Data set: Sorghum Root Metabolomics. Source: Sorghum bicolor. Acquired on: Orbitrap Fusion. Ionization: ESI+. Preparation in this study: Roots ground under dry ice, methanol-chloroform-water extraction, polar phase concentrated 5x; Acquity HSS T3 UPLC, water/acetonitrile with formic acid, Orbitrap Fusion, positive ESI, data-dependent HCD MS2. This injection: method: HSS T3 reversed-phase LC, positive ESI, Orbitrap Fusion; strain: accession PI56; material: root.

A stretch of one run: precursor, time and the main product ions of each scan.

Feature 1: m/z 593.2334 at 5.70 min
mz_values = { 96.0604, 118.0641, 146.0594, 155.0699, 181.0491, 188.0705, 205.0968, 209.0814, 227.0914, 269.0809 };
intensity_values = { 22, 28, 99, 83, 33, 999, 79, 28, 124, 388 };

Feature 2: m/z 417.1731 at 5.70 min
mz_values = { 185.0423, 191.1043, 203.0533, 219.0978, 225.1882, 237.1097, 255.0653, 255.1201, 399.1635, 417.1699 };
intensity_values = { 38, 104, 32, 29, 18, 999, 451, 86, 219, 44 };

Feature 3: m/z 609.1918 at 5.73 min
mz_values = { 92.9126, 115.0547, 118.0645, 146.0596, 188.0705, 205.0970, 285.0761, 377.2227 };
intensity_values = { 19, 24, 46, 117, 999, 90, 40, 19 };

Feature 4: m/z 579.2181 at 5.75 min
mz_values = { 89.9918, 137.0477, 146.0596, 147.0436, 164.0708, 188.0701, 205.0964, 255.0658, 356.3181, 553.1403 };
intensity_values = { 59, 65, 72, 230, 130, 999, 87, 192, 68, 61 };

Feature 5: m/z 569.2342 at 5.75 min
mz_values = { 97.1511, 146.0601, 148.5185, 173.4977, 173.5125, 188.0701, 205.0964 };
intensity_values = { 35, 101, 55, 43, 104, 999, 86 };

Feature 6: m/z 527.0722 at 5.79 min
mz_values = { 123.0436, 188.0704, 215.9724, 275.9923, 277.0004, 284.9482, 290.0094, 311.9907, 349.0238, 378.0236 };
intensity_values = { 103, 397, 92, 999, 99, 59, 81, 96, 71, 184 };

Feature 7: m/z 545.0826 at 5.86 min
mz_values = { 123.0437, 173.9601, 185.9604, 190.0322, 215.9721, 233.9815, 246.9926, 258.9928, 275.9925, 294.0034 };
intensity_values = { 192, 93, 97, 121, 138, 158, 285, 145, 999, 189 };

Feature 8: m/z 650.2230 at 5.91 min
mz_values = { 117.8597, 198.0214, 252.0682, 270.0792, 384.1599, 402.1664 };
intensity_values = { 46, 999, 189, 498, 83, 70 };

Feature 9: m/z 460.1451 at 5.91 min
mz_values = { 86.0960, 180.1773, 201.1227, 206.7574, 317.0850, 329.1194 };
intensity_values = { 189, 233, 588, 252, 186, 999 };

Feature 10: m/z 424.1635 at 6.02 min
mz_values = { 95.0292, 103.8559, 156.0473, 184.0420, 208.0776, 226.0895, 244.0991, 262.1107, 312.7612 };
intensity_values = { 65, 52, 122, 279, 97, 999, 88, 81, 65 };

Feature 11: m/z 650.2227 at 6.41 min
mz_values = { 116.0707, 122.9062, 133.0964, 160.0056, 198.0217, 252.0686, 270.0792, 340.2597, 384.1574, 402.1706 };
intensity_values = { 59, 49, 71, 65, 999, 185, 638, 55, 100, 134 };

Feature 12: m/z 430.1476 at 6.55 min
mz_values = { 107.8787, 113.2559, 136.5855, 144.2036, 173.5018, 173.5309, 263.2898, 269.0805 };
intensity_values = { 32, 33, 43, 33, 107, 46, 33, 999 };

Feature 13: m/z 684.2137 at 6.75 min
mz_values = { 122.0598, 123.0444, 147.0437, 164.0703, 165.0541, 206.0812, 240.7595, 267.0859, 291.0867, 375.9369 };
intensity_values = { 39, 36, 999, 261, 62, 55, 34, 33, 84, 29 };

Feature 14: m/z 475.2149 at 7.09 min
mz_values = { 86.0962, 132.9540, 177.0308, 179.0338, 215.1370, 313.0708, 323.7329, 329.1597, 435.5296, 475.2150 };
intensity_values = { 82, 60, 60, 103, 146, 116, 61, 129, 59, 999 };

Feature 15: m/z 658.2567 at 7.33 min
mz_values = { 85.0280, 127.0389, 136.0613, 145.0494, 202.1085, 220.1192, 352.1630, 526.2158, 535.9597, 582.2422 };
intensity_values = { 20, 46, 279, 25, 238, 999, 49, 152, 20, 20 };

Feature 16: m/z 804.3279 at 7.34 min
mz_values = { 121.0641, 127.0385, 149.0593, 177.0539, 181.0856, 191.0707, 193.0852, 209.0581, 209.0806, 224.1124 };
intensity_values = { 62, 46, 411, 91, 881, 58, 71, 42, 999, 180 };

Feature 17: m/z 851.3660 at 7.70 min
mz_values = { 189.8522, 191.1433, 203.0524, 386.1320, 393.1891, 437.1795, 493.2367, 551.7512, 598.2498 };
intensity_values = { 25, 52, 999, 30, 304, 442, 30, 30, 30 };

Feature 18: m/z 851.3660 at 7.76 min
mz_values = { 173.1332, 191.1432, 203.0524, 210.8722, 248.2036, 393.1894, 437.1796, 437.2390, 556.0671, 621.6548 };
intensity_values = { 64, 46, 999, 23, 24, 354, 445, 42, 24, 26 };

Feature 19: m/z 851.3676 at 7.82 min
mz_values = { 173.1325, 191.1428, 203.0523, 276.3295, 393.1297, 393.1880, 437.1776, 437.2477, 656.6287, 837.9968 };
intensity_values = { 52, 63, 999, 15, 18, 364, 453, 16, 15, 13 };

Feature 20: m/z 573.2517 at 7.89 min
mz_values = { 132.9171, 148.6521, 173.5033, 173.5221, 361.1612, 573.2518 };
intensity_values = { 53, 43, 599, 123, 48, 999 };

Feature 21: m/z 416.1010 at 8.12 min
mz_values = { 86.0960, 201.1228, 251.0083, 255.0649, 255.0879, 257.1572 };
intensity_values = { 113, 174, 30, 999, 30, 27 };

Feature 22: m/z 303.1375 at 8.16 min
mz_values = { 146.0595, 159.0916, 171.1812, 188.0702 };
intensity_values = { 194, 125, 59, 999 };

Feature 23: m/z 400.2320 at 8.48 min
mz_values = { 86.0960, 129.1026, 175.1084, 185.1644, 199.1807, 255.0658, 269.0482, 269.0807, 315.0859 };
intensity_values = { 234, 46, 40, 117, 87, 166, 75, 999, 92 };

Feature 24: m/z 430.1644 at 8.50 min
mz_values = { 98.0596, 160.0060, 180.0111, 182.0267, 198.0006, 198.0218, 198.0430, 214.0533, 252.0690, 270.0797 };
intensity_values = { 81, 369, 36, 44, 29, 999, 32, 67, 112, 46 };

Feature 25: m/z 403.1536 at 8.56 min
mz_values = { 160.0060, 180.0116, 182.0272, 198.0219, 198.0429, 214.0530, 252.0696, 302.7566, 339.7559, 379.2001 };
intensity_values = { 454, 38, 36, 999, 42, 59, 93, 30, 33, 29 };

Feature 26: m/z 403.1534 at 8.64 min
mz_values = { 86.0962, 160.0060, 180.0110, 182.0274, 198.0218, 198.0434, 214.0531, 232.0627, 252.0691, 270.0797 };
intensity_values = { 36, 441, 50, 43, 999, 33, 78, 26, 56, 47 };

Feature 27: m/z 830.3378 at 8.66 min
mz_values = { 247.9973, 268.0754, 280.0757, 292.0760, 298.0860, 322.0863, 340.0969, 346.0868, 353.1049, 376.0971 };
intensity_values = { 549, 881, 388, 387, 440, 999, 524, 484, 332, 342 };

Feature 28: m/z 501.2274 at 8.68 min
mz_values = { 130.0494, 162.0219, 162.0627, 177.0324, 212.0751, 269.0943, 297.0898, 315.1005, 347.0925 };
intensity_values = { 76, 68, 54, 999, 57, 92, 96, 112, 75 };

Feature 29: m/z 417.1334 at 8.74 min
mz_values = { 160.0063, 167.0705, 180.0112, 181.0492, 182.0264, 198.0221, 214.0533, 252.0693, 255.0656, 270.0796 };
intensity_values = { 479, 175, 55, 42, 39, 999, 52, 55, 790, 36 };

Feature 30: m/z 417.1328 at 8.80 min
mz_values = { 86.0962, 160.0061, 167.0701, 169.0494, 182.0264, 198.0218, 214.0535, 252.0683, 255.0649, 270.0792 };
intensity_values = { 37, 449, 37, 36, 43, 999, 59, 54, 413, 35 };

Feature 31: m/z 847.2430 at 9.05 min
mz_values = { 414.9407, 499.9934, 523.1384, 685.1903 };
intensity_values = { 28, 34, 999, 974 };

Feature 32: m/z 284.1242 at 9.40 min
mz_values = { 123.0919, 124.0951, 133.0999, 239.0685, 242.0573, 258.1161, 267.0323, 267.0651, 270.0522, 270.0856 };
intensity_values = { 57, 59, 32, 38, 461, 30, 40, 999, 911, 44 };

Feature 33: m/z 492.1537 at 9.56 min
mz_values = { 103.0961, 120.0803, 156.0473, 184.0424, 208.0789, 226.0895, 226.1153, 234.1248, 244.1001, 430.2401 };
intensity_values = { 28, 31, 82, 128, 89, 999, 39, 44, 610, 27 };

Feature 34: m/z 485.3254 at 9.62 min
mz_values = { 137.0958, 171.1163, 195.1163, 198.1035, 213.1272, 214.1349, 214.1550, 229.1583, 231.1383, 271.1695 };
intensity_values = { 104, 30, 21, 92, 999, 118, 22, 34, 45, 369 };

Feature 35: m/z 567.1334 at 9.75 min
mz_values = { 85.0280, 127.0389, 153.0181, 159.0286, 195.0290, 219.0291, 261.0386, 301.0719, 320.0682, 549.1207 };
intensity_values = { 39, 56, 999, 38, 83, 41, 46, 298, 58, 49 };

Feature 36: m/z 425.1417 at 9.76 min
mz_values = { 177.0885, 307.0961, 339.1410, 363.1435, 378.6714, 381.0966, 381.1519, 389.1505, 407.1604, 425.1421 };
intensity_values = { 78, 267, 421, 37, 39, 50, 999, 50, 148, 282 };

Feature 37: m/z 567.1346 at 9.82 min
mz_values = { 85.0282, 109.0280, 127.0388, 153.0181, 195.0285, 219.0292, 261.0416, 270.8818, 301.0717, 516.7311 };
intensity_values = { 45, 32, 55, 999, 33, 28, 32, 27, 271, 26 };

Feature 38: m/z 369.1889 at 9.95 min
mz_values = { 98.0381, 119.0493, 147.0437, 151.0378, 166.0802, 175.0387, 207.0647, 231.9763, 245.0431, 369.1884 };
intensity_values = { 49, 59, 154, 63, 57, 576, 418, 63, 65, 999 };

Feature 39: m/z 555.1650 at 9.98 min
mz_values = { 268.0728, 269.0808, 295.0965, 299.0914, 387.0863, 388.0945, 415.1183, 419.1113, 523.1395, 555.1667 };
intensity_values = { 286, 178, 979, 999, 210, 393, 165, 113, 247, 958 };

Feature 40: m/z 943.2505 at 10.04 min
mz_values = { 153.0181, 179.0343, 191.0339, 195.0287, 219.0287, 261.0399, 297.0623, 341.1036, 493.1152, 601.1365 };
intensity_values = { 999, 81, 176, 116, 200, 89, 80, 253, 76, 342 };

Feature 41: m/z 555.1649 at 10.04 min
mz_values = { 268.0728, 269.0800, 295.0960, 299.0910, 387.0870, 388.0940, 403.1177, 415.1176, 523.1381, 555.1626 };
intensity_values = { 297, 236, 759, 999, 161, 291, 97, 136, 155, 909 };

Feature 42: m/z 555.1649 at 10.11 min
mz_values = { 267.0661, 268.0729, 269.0807, 295.0964, 299.0914, 387.0865, 388.0943, 419.1128, 523.1385, 555.1632 };
intensity_values = { 105, 428, 259, 538, 999, 164, 310, 141, 175, 827 };

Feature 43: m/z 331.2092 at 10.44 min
mz_values = { 123.1159, 124.1481, 253.1939, 270.0525, 286.0494, 287.0556, 315.0498, 316.0572, 331.2090 };
intensity_values = { 7, 8, 10, 34, 12, 18, 113, 26, 999 };

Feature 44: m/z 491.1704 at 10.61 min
mz_values = { 165.0905, 169.1205, 176.2253, 225.1846, 279.0645, 307.0591, 335.8217, 459.1069, 473.1601, 491.1704 };
intensity_values = { 43, 21, 19, 19, 19, 51, 18, 25, 112, 999 };

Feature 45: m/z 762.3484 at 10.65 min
mz_values = { 224.1096, 231.0431, 242.1203, 275.1997, 344.1394, 345.1472, 350.2138, 407.2363, 453.2409, 525.2621 };
intensity_values = { 49, 84, 315, 98, 490, 74, 240, 44, 999, 60 };

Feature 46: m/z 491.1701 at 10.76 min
mz_values = { 89.0577, 307.0599, 473.1571, 491.1703 };
intensity_values = { 42, 62, 126, 999 };

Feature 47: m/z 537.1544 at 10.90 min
mz_values = { 115.0932, 123.0781, 131.0305, 213.0896, 269.0804, 280.0953, 383.0914, 398.0552, 398.1146 };
intensity_values = { 36, 44, 41, 68, 999, 52, 575, 50, 986 };

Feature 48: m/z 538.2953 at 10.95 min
mz_values = { 118.0858, 129.8564, 183.0818, 201.0925, 202.1012, 269.0804, 270.0840, 298.8599, 476.2930, 494.3025 };
intensity_values = { 61, 46, 274, 999, 62, 399, 382, 47, 121, 54 };

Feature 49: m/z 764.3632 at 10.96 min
mz_values = { 231.0433, 242.1208, 277.2160, 295.2270, 326.2140, 344.1401, 345.1477, 352.2304, 455.2576, 527.2791 };
intensity_values = { 67, 249, 139, 73, 66, 533, 64, 248, 999, 60 };

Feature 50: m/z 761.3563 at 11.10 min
mz_values = { 186.1478, 208.8837, 283.0788, 285.0951, 287.0734, 345.0783, 347.0947, 461.9014, 506.1546, 599.3035 };
intensity_values = { 71, 53, 77, 145, 52, 317, 999, 49, 47, 467 };

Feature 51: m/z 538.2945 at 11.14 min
mz_values = { 118.0855, 143.0266, 168.0585, 169.0661, 201.0924, 202.1002, 275.2004, 461.2703, 476.2942, 494.3045 };
intensity_values = { 191, 609, 222, 89, 370, 124, 83, 193, 786, 999 };

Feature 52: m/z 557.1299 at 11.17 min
mz_values = { 121.0278, 128.9515, 214.8999, 271.0612, 309.0758, 362.0630, 441.1280, 467.1146 };
intensity_values = { 626, 19, 17, 27, 999, 16, 27, 28 };

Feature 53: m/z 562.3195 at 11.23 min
mz_values = { 237.0814, 268.1002, 343.3263, 429.2200, 454.2796, 500.3207, 508.2880, 526.2980, 544.3091, 562.3194 };
intensity_values = { 19, 11, 8, 11, 10, 44, 37, 159, 148, 999 };

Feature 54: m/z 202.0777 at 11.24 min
mz_values = { 119.0850, 143.0251, 147.1161, 191.0969, 202.0789 };
intensity_values = { 47, 999, 58, 34, 44 };

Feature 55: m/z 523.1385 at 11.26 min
mz_values = { 255.0653, 269.0807, 299.0550, 357.0759, 383.0924, 384.0983, 387.0865, 403.0848, 479.1130, 523.1400 };
intensity_values = { 122, 91, 60, 48, 89, 60, 38, 57, 136, 999 };

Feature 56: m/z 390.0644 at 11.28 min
mz_values = { 153.0181, 177.7808, 196.0427, 348.0545, 369.3237, 372.0557 };
intensity_values = { 999, 28, 165, 49, 35, 33 };

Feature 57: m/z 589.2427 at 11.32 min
mz_values = { 92.7428, 173.4993, 173.5182, 236.8114, 281.2232, 589.2424 };
intensity_values = { 70, 163, 224, 54, 61, 999 };

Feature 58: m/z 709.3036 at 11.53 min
mz_values = { 299.1956, 347.0934, 389.1057, 400.3086, 503.2601, 547.2504, 605.2964, 623.3040, 665.3136, 709.3027 };
intensity_values = { 31, 52, 99, 24, 83, 38, 25, 353, 999, 123 };

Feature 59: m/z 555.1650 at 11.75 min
mz_values = { 121.0279, 255.0648, 268.0725, 269.0805, 295.0965, 299.0913, 388.0947, 415.1187, 419.1130, 555.1644 };
intensity_values = { 427, 259, 241, 902, 999, 892, 280, 104, 341, 428 };

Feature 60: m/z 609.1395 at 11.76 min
mz_values = { 121.0280, 127.8595, 322.9889, 337.0707, 369.0966, 457.0919, 489.1166 };
intensity_values = { 130, 40, 41, 883, 999, 51, 47 };

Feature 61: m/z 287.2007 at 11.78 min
mz_values = { 177.1501, 190.1589, 216.1749, 218.1904 };
intensity_values = { 21, 999, 42, 110 };

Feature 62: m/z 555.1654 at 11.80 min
mz_values = { 121.0279, 255.0644, 268.0725, 269.0806, 283.0598, 295.0963, 299.0913, 388.0940, 523.1398, 555.1646 };
intensity_values = { 394, 320, 211, 859, 117, 999, 993, 152, 120, 627 };

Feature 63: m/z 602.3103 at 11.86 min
mz_values = { 231.0427, 242.1205, 277.2157, 309.1875, 326.2138, 334.2194, 344.1400, 352.2302, 409.2517, 455.2573 };
intensity_values = { 176, 311, 112, 192, 193, 134, 370, 511, 177, 999 };

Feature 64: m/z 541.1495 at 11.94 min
mz_values = { 121.0280, 155.0102, 255.0648, 269.0807, 281.0797, 295.0959, 299.2584, 415.1155, 421.1283, 523.1396 };
intensity_values = { 939, 102, 999, 90, 39, 948, 70, 52, 44, 50 };

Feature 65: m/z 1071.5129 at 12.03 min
mz_values = { 271.0442, 299.1983, 443.2410, 461.2517, 503.2616, 503.3469, 547.2514 };
intensity_values = { 36, 76, 40, 143, 999, 32, 659 };

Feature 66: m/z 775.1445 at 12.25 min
mz_values = { 247.1615, 294.9708, 401.0690, 447.7957, 654.1168, 655.1245, 757.1339, 759.1715, 775.1418 };
intensity_values = { 38, 35, 54, 43, 160, 999, 146, 44, 119 };

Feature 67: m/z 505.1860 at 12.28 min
mz_values = { 155.8991, 179.1433, 321.0727, 377.1008, 405.3198, 423.3253, 505.1859 };
intensity_values = { 29, 62, 38, 39, 35, 171, 999 };

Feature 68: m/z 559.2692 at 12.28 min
mz_values = { 293.0807, 319.0962, 343.0916, 345.1106, 386.1543, 387.1557, 477.1925, 490.2026, 541.2598, 559.2691 };
intensity_values = { 83, 194, 58, 57, 55, 105, 56, 63, 121, 999 };

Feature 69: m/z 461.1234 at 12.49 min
mz_values = { 121.0279, 140.9451, 205.0508, 443.1151 };
intensity_values = { 999, 52, 73, 104 };

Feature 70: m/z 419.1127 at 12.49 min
mz_values = { 81.0226, 121.0276, 149.0228, 178.8062, 284.0654, 299.0914, 328.8340, 374.2447, 392.9765 };
intensity_values = { 50, 66, 122, 55, 66, 999, 45, 167, 48 };

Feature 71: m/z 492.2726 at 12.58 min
mz_values = { 113.1038, 262.2181, 302.2470, 320.2585 };
intensity_values = { 47, 62, 192, 999 };

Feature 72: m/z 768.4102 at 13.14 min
mz_values = { 177.0320, 397.3103, 464.2995, 466.3134, 482.3091, 500.3197, 567.3262, 585.3362, 603.3470, 657.3572 };
intensity_values = { 99, 131, 88, 104, 382, 244, 293, 999, 553, 114 };

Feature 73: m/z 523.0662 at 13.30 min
mz_values = { 255.0647, 269.0808, 318.0495, 333.0422, 347.0557, 374.0417, 375.0470, 383.0914, 384.0979, 523.0661 };
intensity_values = { 46, 134, 39, 51, 41, 68, 38, 108, 77, 999 };

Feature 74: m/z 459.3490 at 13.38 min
mz_values = { 88.0885, 109.1028, 241.1690, 365.8288 };
intensity_values = { 52, 43, 999, 52 };

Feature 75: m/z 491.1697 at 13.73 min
mz_values = { 123.1567, 307.0593, 473.1582, 491.1696 };
intensity_values = { 13, 117, 115, 999 };

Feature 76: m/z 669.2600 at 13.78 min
mz_values = { 113.0593, 165.1704, 178.9841, 205.0000, 231.0178, 231.1847, 275.0419, 305.9433, 410.2529, 655.8329 };
intensity_values = { 999, 50, 69, 287, 95, 54, 147, 53, 52, 50 };

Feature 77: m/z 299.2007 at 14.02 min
mz_values = { 127.1203, 145.1008, 169.1311, 203.0166, 282.2791, 299.2011 };
intensity_values = { 54, 326, 69, 62, 999, 154 };

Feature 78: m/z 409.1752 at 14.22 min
mz_values = { 110.9825, 173.4945, 173.5127, 176.0182, 409.1753 };
intensity_values = { 44, 122, 490, 45, 999 };

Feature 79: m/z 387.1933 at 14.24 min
mz_values = { 83.0488, 101.0595, 175.0154, 193.0264, 227.0467, 231.0783, 231.7610, 275.0687, 331.1317, 340.0063 };
intensity_values = { 73, 49, 999, 40, 60, 185, 20, 254, 411, 23 };

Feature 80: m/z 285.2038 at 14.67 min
mz_values = { 108.1272, 116.9718, 173.7999, 210.8830, 228.8933, 233.8987, 238.8777, 242.0563, 267.0648, 270.0526 };
intensity_values = { 140, 191, 132, 206, 284, 297, 182, 456, 999, 385 };

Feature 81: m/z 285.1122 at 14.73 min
mz_values = { 108.9866, 133.0643, 145.0644, 153.0538, 210.8851, 233.8993, 242.0579, 267.0658, 270.0522 };
intensity_values = { 150, 357, 297, 438, 149, 247, 318, 999, 404 };

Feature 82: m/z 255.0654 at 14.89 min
mz_values = { 92.0728, 115.1148, 255.0663 };
intensity_values = { 39, 38, 999 };

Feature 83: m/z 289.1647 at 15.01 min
mz_values = { 83.0852, 147.8500, 149.8894, 173.0960, 201.0913, 202.2073, 243.1743, 271.1690 };
intensity_values = { 539, 32, 36, 66, 76, 33, 999, 250 };

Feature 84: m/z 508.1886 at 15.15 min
mz_values = { 86.0963, 184.0732, 223.0625, 225.0422, 299.0621 };
intensity_values = { 32, 999, 38, 42, 126 };

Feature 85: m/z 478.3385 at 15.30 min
mz_values = { 87.0913, 184.9251, 306.2751, 308.1973, 337.2739, 374.2463 };
intensity_values = { 999, 69, 69, 335, 86, 162 };

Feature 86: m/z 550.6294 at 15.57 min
mz_values = { 109.9829, 160.1317, 211.8350, 459.3584, 550.6287 };
intensity_values = { 35, 47, 48, 50, 999 };

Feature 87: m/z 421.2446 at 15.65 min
mz_values = { 85.1011, 149.0229, 150.0261, 151.0287, 236.1270, 253.1303, 291.1941, 309.0770, 375.2503, 376.2596 };
intensity_values = { 71, 221, 170, 75, 113, 67, 999, 71, 131, 460 };

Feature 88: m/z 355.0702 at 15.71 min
mz_values = { 91.0568, 93.0359, 95.0849, 109.1006, 147.1146, 266.9997, 268.9786, 285.0097, 285.0463, 303.0196 };
intensity_values = { 496, 19, 26, 33, 21, 36, 198, 999, 40, 96 };

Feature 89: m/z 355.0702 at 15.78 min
mz_values = { 89.0010, 91.0568, 266.9987, 268.9780, 285.0096, 285.0463, 303.0198 };
intensity_values = { 14, 525, 43, 200, 999, 24, 140 };

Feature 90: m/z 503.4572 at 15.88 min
mz_values = { 123.1162, 237.8216, 364.3205, 402.3735, 430.3009, 430.3678, 503.4581 };
intensity_values = { 286, 41, 264, 50, 45, 999, 259 };

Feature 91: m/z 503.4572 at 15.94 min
mz_values = { 97.9853, 123.1163, 364.3207, 430.3682, 503.4576 };
intensity_values = { 33, 216, 230, 999, 283 };

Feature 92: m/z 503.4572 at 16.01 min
mz_values = { 90.1175, 123.1161, 299.0606, 364.3210, 430.3679, 503.4583 };
intensity_values = { 44, 352, 143, 271, 999, 204 };

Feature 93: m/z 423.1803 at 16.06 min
mz_values = { 118.0565, 139.1855, 307.0987, 308.0688, 309.0757, 363.1605, 423.1803 };
intensity_values = { 41, 39, 47, 100, 424, 156, 999 };

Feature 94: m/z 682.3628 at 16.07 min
mz_values = { 161.8018, 168.1872, 268.1248, 337.0237, 393.0869, 469.1166, 525.1806, 581.2429, 637.3096 };
intensity_values = { 49, 50, 49, 267, 332, 110, 646, 999, 100 };

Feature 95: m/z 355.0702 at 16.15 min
mz_values = { 91.0568, 95.0849, 199.0364, 210.7727, 268.9792, 284.9764, 285.0097, 285.0457, 303.0177, 308.8990 };
intensity_values = { 493, 61, 67, 65, 221, 91, 999, 78, 84, 86 };

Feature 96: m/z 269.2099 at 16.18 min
mz_values = { 95.0850, 106.9384, 126.1036, 156.1530, 226.0615, 241.0481, 254.0569 };
intensity_values = { 220, 165, 180, 179, 917, 267, 999 };

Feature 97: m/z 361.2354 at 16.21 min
mz_values = { 80.0850, 95.0291, 157.9505, 160.8019, 361.2349 };
intensity_values = { 63, 63, 59, 60, 999 };

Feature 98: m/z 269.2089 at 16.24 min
mz_values = { 164.8045, 226.0622, 241.0503, 254.0571 };
intensity_values = { 169, 774, 305, 999 };

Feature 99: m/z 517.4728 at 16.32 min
mz_values = { 123.1163, 164.8267, 378.3366, 444.3836, 517.4744 };
intensity_values = { 492, 38, 176, 999, 324 };

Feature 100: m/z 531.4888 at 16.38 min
mz_values = { 89.9843, 123.1163, 127.1494, 357.4428, 392.3519, 458.3995, 531.4883 };
intensity_values = { 32, 352, 35, 37, 272, 999, 317 };

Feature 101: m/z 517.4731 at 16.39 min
mz_values = { 91.0948, 110.0710, 123.1163, 124.0467, 378.3366, 444.3836, 517.4738 };
intensity_values = { 37, 33, 367, 39, 244, 999, 269 };

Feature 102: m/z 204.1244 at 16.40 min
mz_values = { 90.9473, 97.0756, 111.0437, 113.9632, 121.0279, 121.0391, 122.0707, 131.9738, 136.0863, 149.0229 };
intensity_values = { 81, 37, 34, 342, 190, 84, 31, 152, 38, 999 };

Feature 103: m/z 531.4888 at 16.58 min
mz_values = { 123.1164, 150.0768, 259.9882, 392.3516, 458.3994, 531.4879 };
intensity_values = { 303, 42, 39, 231, 999, 371 };

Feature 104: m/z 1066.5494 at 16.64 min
mz_values = { 173.9539, 313.2758, 328.1798, 346.1910, 454.2120, 539.3115, 699.1342 };
intensity_values = { 52, 57, 261, 158, 999, 47, 47 };

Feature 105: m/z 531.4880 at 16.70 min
mz_values = { 123.1160, 174.7936, 251.8706, 392.3524, 458.3993, 531.4881 };
intensity_values = { 316, 27, 32, 299, 999, 414 };

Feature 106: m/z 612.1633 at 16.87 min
mz_values = { 100.0305, 112.0328, 223.0634, 225.0421, 281.0518, 285.0100, 299.0616, 355.0696 };
intensity_values = { 62, 72, 233, 211, 107, 191, 999, 500 };

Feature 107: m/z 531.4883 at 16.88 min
mz_values = { 123.1162, 392.3528, 440.3916, 458.3995, 531.4879 };
intensity_values = { 349, 281, 41, 999, 490 };

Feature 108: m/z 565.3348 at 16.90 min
mz_values = { 259.2044, 281.2947, 282.2795, 309.3259, 310.3098, 565.3348 };
intensity_values = { 56, 69, 298, 119, 329, 999 };

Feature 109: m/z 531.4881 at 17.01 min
mz_values = { 123.1161, 229.9202, 377.8646, 392.3517, 458.3991, 460.9854, 531.4878 };
intensity_values = { 320, 50, 60, 229, 999, 62, 449 };
